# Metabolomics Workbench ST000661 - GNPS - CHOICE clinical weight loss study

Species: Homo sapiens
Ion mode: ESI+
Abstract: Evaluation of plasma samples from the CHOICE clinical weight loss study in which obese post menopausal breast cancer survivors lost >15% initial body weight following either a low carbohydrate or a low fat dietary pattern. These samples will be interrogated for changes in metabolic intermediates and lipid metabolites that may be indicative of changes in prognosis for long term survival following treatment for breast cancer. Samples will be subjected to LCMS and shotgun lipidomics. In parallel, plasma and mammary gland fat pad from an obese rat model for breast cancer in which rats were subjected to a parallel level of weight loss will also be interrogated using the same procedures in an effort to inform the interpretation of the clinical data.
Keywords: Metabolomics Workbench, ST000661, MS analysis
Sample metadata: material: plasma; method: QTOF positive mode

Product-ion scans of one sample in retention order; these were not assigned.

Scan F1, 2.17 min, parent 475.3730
475.379	70
434.150	84
378.087	45
355.224	64
336.201	33
336.178	10
322.029	13
321.043	13
295.192	100
294.261	12

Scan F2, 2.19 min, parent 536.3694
536.367	100
519.390	6
518.363	13
495.223	26
478.198	13
439.160	20
435.157	8
281.045	5
184.074	23
104.109	7

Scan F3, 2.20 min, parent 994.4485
934.402	31
865.313	30
737.160	6
506.249	8
506.240	13
489.218	100
433.168	18
433.150	22
377.096	22
104.108	4

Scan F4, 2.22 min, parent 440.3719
440.375	38
399.337	7
387.327	8
380.300	26
357.244	5
339.274	15
339.237	22
320.243	7
297.228	10
279.218	100

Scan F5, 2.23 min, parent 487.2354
487.236	11
445.023	10
427.011	100
366.966	4
324.927	4
324.907	20
232.985	26
217.097	4
148.888	4
146.874	10

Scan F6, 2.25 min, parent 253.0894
253.091	5
195.035	100
152.988	5
134.979	5
116.969	75
88.938	3
59.064	40

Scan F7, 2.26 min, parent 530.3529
489.222	100
471.295	13
250.994	4
232.983	32

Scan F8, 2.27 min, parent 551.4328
551.439	92
533.323	7
533.266	11
510.299	8
491.228	45
490.228	7
473.250	10
313.207	32
295.221	8
295.194	100

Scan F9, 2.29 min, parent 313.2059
313.208	12
295.194	100
253.217	3
217.014	4
149.024	15
91.055	10

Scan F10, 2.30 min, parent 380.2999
362.278	5
339.278	13
339.249	6
339.224	4
320.247	19
298.216	5
298.191	5
297.228	13
279.217	100
150.025	4

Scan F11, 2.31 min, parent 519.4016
519.398	100
502.224	17
501.392	17
460.275	2
455.379	2
434.152	7
378.100	12
377.087	2
369.277	2
147.024	5

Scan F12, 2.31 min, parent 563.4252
563.428	100
545.423	3
504.252	21
503.262	5
503.251	9
503.177	2
487.265	3
339.251	15
295.199	6
104.107	3

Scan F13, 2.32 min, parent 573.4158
573.424	100
554.328	6
513.323	10
513.197	15
487.301	2
471.145	5
453.183	40
195.035	19
116.970	2

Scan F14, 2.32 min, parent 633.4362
631.415	8
615.451	12
592.388	8
573.448	7
573.417	100
573.383	11
573.346	11
551.428	7
349.220	12
299.132	4

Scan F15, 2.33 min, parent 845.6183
845.625	100
785.422	12
785.410	9
742.444	4
651.442	53
546.355	3
487.293	6
479.337	5
185.084	3

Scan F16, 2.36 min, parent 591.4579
591.460	100
573.489	5
573.442	6
556.442	3
546.374	4
545.459	10
531.397	4
449.190	2
339.252	12
59.063	3

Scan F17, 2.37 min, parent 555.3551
555.352	100
538.382	5
538.345	59
184.075	34
104.109	20

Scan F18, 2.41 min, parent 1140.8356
1140.836	82
546.352	100
487.281	5

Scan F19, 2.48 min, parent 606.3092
606.314	100
588.318	5
588.056	6
548.355	8
546.353	35
487.276	15
412.048	10
321.213	4
217.018	5
104.108	7

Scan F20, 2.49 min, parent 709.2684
709.266	91
515.235	3
445.021	8
427.012	100
324.905	11
232.983	6

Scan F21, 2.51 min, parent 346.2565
305.231	100
302.035	17
284.024	5
172.987	8
171.009	4
56.055	3

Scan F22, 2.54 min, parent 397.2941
397.295	100
337.188	2
277.028	9
262.151	3
201.052	4
150.025	12
149.023	7
101.063	3

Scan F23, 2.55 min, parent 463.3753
463.374	77
445.368	29
427.363	35
427.015	10
425.987	3
403.245	12
403.215	100
380.195	6
321.210	14
195.044	7

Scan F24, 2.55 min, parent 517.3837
517.388	100
499.383	5
459.282	8
321.263	5
303.246	3
303.230	5
239.167	5
237.145	10
235.078	12
195.034	2

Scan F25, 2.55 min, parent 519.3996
519.398	100
501.388	20
484.364	17
483.359	7
459.237	10
391.281	2
239.173	9
239.165	1
238.151	4
236.981	4

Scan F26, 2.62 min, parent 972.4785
972.483	21
654.332	26
637.306	100
581.244	15

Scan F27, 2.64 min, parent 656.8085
656.807	11
654.326	7
639.311	100
637.305	54
583.247	29
582.246	8
581.241	27
527.187	6
525.185	7
337.022	4

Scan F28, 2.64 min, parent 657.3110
640.313	100
639.309	10
638.310	19
637.303	22
584.250	38
583.250	11
582.246	10
581.242	10
528.184	7
525.182	6

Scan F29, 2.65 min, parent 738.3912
738.388	100
736.268	5
656.274	3
637.305	62
581.241	21
525.174	6
337.021	3
147.119	2
102.092	12

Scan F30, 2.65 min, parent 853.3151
853.314	100
793.252	2
659.286	69
217.017	38

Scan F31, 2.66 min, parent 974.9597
974.956	72
966.451	5
957.510	4
659.284	83
654.329	15
640.313	5
639.308	6
638.308	6
637.304	100
581.241	16

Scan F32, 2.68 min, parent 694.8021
694.803	17
686.288	10
656.279	9
637.307	25
634.443	10
581.240	14
579.534	100
59.064	3

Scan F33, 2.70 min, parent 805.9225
805.919	100
797.411	89
787.524	8
665.277	7
659.289	16
656.278	27
637.306	95
581.245	52
525.176	12
321.207	8

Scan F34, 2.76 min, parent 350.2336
350.236	7
327.224	6
309.211	100
267.143	7
116.972	3

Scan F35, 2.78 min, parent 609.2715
609.275	100
553.211	10
549.286	5
549.273	5
549.198	6
505.245	7
415.210	52
257.095	6
193.122	5
147.120	5

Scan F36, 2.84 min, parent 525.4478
507.378	70
489.422	69
471.417	51
453.426	33
207.174	45
185.075	69
184.073	100
147.114	28
104.113	40

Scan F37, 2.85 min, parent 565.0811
565.085	8
371.054	100
329.008	15
310.995	4
268.950	3
195.036	24
116.968	3

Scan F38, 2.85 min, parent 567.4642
567.467	100
549.467	46
532.448	88
509.306	67
509.287	19
507.343	39
504.280	37
372.058	21
217.215	7
195.036	53

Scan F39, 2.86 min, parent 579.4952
579.503	100
561.488	31
543.504	6
543.474	7
525.491	6
519.385	5
519.226	3
431.385	9
245.225	5
171.107	5

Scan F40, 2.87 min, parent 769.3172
769.314	100
727.400	6
665.006	3
195.037	74
116.968	4

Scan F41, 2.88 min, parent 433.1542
433.153	100
377.094	79
321.034	27
239.010	11
238.997	7
197.050	5
195.039	29
175.016	10
119.105	8
116.967	18

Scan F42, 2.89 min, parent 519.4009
519.399	100
501.393	7
461.363	3
377.086	1
325.304	1
303.223	5
239.160	32
195.037	3
59.066	2

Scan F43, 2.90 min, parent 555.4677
555.469	100
497.301	5
495.237	10
372.139	17
371.099	15
356.070	4
297.081	4
195.039	6
59.075	5
59.063	28

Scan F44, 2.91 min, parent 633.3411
633.349	100
633.332	75
615.302	10
589.380	20
571.176	22
529.278	19
468.984	9
355.211	12
299.141	25
59.084	13

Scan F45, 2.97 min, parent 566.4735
566.477	53
531.434	13
521.418	9
372.056	100
371.053	40
330.008	9
329.007	19
196.042	10
195.035	28
116.968	9

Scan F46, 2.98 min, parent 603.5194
603.513	100
567.404	4
562.393	5
545.273	7
543.375	5
435.166	17
323.277	29
322.267	4
250.177	4
59.064	7

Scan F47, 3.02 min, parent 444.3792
444.380	100
195.034	7
116.972	5
59.065	65

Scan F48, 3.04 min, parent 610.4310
610.429	100
593.390	4
557.381	23
482.373	12
441.368	5
417.371	84
355.074	3
175.074	4
151.076	40
141.018	3

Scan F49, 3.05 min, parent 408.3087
408.306	100
406.287	28
362.313	40
266.175	79
250.176	98
221.174	46
206.148	35
164.104	18
116.967	19
81.020	35

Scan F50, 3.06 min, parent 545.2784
545.274	21
517.305	5
435.165	100
379.105	13
361.103	6
229.002	27
183.042	21

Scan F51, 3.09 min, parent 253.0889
253.090	9
195.036	100
134.979	6
116.968	72
114.953	3
88.939	3
59.064	46

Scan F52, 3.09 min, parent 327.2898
327.288	100
266.954	5
228.094	6
215.025	16
156.067	2
155.081	4
152.063	12
98.988	8
81.076	4
59.065	5

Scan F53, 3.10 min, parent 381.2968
381.298	100
321.208	13
260.959	8
214.983	2
195.033	28
150.038	8
116.966	6

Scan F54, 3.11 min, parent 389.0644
389.063	5
371.054	17
195.036	100
134.979	5
116.969	37

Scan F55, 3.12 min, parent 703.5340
703.541	100
685.311	5
599.244	2
509.304	26
195.034	4
184.073	51
166.062	2

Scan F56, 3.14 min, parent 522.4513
522.453	21
505.433	29
504.411	11
499.216	6
481.214	100
469.400	6
377.332	10
323.251	7
184.070	9
163.113	7

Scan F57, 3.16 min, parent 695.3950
695.397	45
635.451	11
580.544	11
579.540	5
429.072	3
429.047	4
411.034	100
351.306	19
308.929	6
290.936	5

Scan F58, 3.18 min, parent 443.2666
443.269	75
383.248	11
367.278	3
327.224	9
323.226	12
309.210	100

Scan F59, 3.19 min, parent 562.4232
562.423	61
521.255	15
521.234	4
502.277	28
368.284	16
367.289	3
305.229	4
218.022	39
217.018	100

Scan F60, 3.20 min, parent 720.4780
720.476	100
678.300	10
600.242	5
435.022	5
327.225	8
323.233	7
309.242	3
309.207	18
184.073	25
